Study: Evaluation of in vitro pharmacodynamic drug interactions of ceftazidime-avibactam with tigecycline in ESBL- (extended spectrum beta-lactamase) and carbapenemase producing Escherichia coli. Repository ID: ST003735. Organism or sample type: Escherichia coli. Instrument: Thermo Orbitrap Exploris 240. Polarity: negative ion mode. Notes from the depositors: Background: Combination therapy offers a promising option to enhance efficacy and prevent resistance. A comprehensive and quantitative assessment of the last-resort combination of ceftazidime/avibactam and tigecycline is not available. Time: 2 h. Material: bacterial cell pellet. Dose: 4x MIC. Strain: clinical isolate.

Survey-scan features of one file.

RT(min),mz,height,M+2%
13.19,302.1472,6.2e4,-
13.22,83.0251,3.5e5,-
13.23,402.9955,4.6e5,3
13.27,156.9910,4.2e5,-
13.30,179.0383,1.4e5,-
13.31,83.0251,3.7e5,-
13.32,61.0182,1.9e6,-
13.33,146.9661,8.7e5,-
13.33,155.0019,6.1e5,-
13.35,460.2053,6.4e4,-
13.36,61.0181,1.9e6,-
13.38,61.0182,1.8e6,-
13.38,65.0146,1.8e5,-
13.40,531.2421,1.2e6,4
13.40,179.0383,1.5e5,-
13.40,553.2240,1.3e5,-
13.42,106.0412,7.9e4,-
13.43,314.9306,8.7e4,-
13.44,96.9602,8.5e5,-
13.45,191.0198,1.3e5,-
13.46,155.0019,6.3e5,-
13.47,61.0181,1.9e6,-
13.47,133.0144,1.7e6,-
13.47,96.9601,1.4e6,-
13.47,259.0225,1.9e5,-
13.48,192.9115,1.3e5,-
13.48,216.9096,1.0e5,-
13.48,356.1720,7.2e4,-
13.48,344.0406,6.6e4,-
13.49,134.8948,8.3e5,-
13.49,116.9287,4.9e5,-
13.49,195.9060,4.6e5,3
13.49,191.0199,3.8e5,-
13.49,237.9532,7.0e4,-
13.49,196.9026,6.3e4,-
13.51,205.0355,1.1e5,-
13.52,61.0181,2.0e6,-
13.52,96.9602,1.5e6,-
13.52,350.8610,7.5e4,-
13.53,83.0251,3.8e5,-
13.53,235.9537,2.1e5,-
13.53,106.0412,8.0e4,-
13.55,96.9602,9.5e5,-
13.55,155.0019,6.0e5,-
13.56,156.9910,3.7e5,-
13.60,141.0170,2.2e6,-
13.60,61.0183,1.9e6,-
13.61,83.0251,3.8e5,-
13.62,61.0181,1.9e6,-
13.62,172.9581,3.0e5,-
13.64,156.9910,4.0e5,-
13.65,258.0385,2.4e5,-
13.66,146.9661,6.4e5,-
13.66,155.0019,6.1e5,-
13.68,61.0181,1.9e6,-
13.72,184.9858,4.9e5,-
13.73,517.2265,3.2e5,4
13.74,83.0251,3.7e5,-
13.74,96.9697,3.3e5,-
13.76,61.0181,1.9e6,-
13.78,156.9910,4.1e5,-
13.78,172.9580,2.9e5,-
13.79,61.0181,1.8e6,-
13.79,146.9661,7.7e5,-
13.80,154.9475,7.2e4,-
13.81,65.0146,1.7e5,-
13.81,106.0412,8.6e4,-
13.82,133.0144,1.5e6,-
13.82,355.9784,7.4e4,-
13.84,61.0181,1.9e6,-
13.86,61.0182,2.1e6,-
13.86,116.9286,3.8e5,-
13.86,429.0882,3.4e5,12
13.86,362.0951,7.0e4,-
13.87,141.0170,2.1e6,-
13.87,208.9347,3.9e5,-
13.87,340.1130,2.7e5,-
13.87,210.9318,1.7e5,-
13.87,378.0690,6.3e4,-
13.88,134.8948,4.7e5,-
13.88,356.0870,1.2e5,8
13.92,274.1409,1.9e5,-
13.93,73.0295,5.2e5,-
13.93,306.0766,2.5e5,-
13.93,233.0779,8.5e4,-
13.94,412.1536,2.0e5,-
13.94,235.9917,1.2e5,-
13.94,802.3276,6.3e4,-
13.95,89.0245,3.9e5,-
13.95,489.0929,1.9e5,-
13.95,487.1352,1.1e5,-
13.95,137.0278,8.0e4,-
13.97,191.0198,7.6e5,-
13.97,179.0383,1.8e5,-
13.97,97.2930,1.7e5,-
13.97,817.2982,1.1e5,-
13.97,253.1446,9.3e4,-
13.97,75.0088,8.0e4,-
13.97,189.0882,7.8e4,-
13.97,487.1450,7.7e4,-
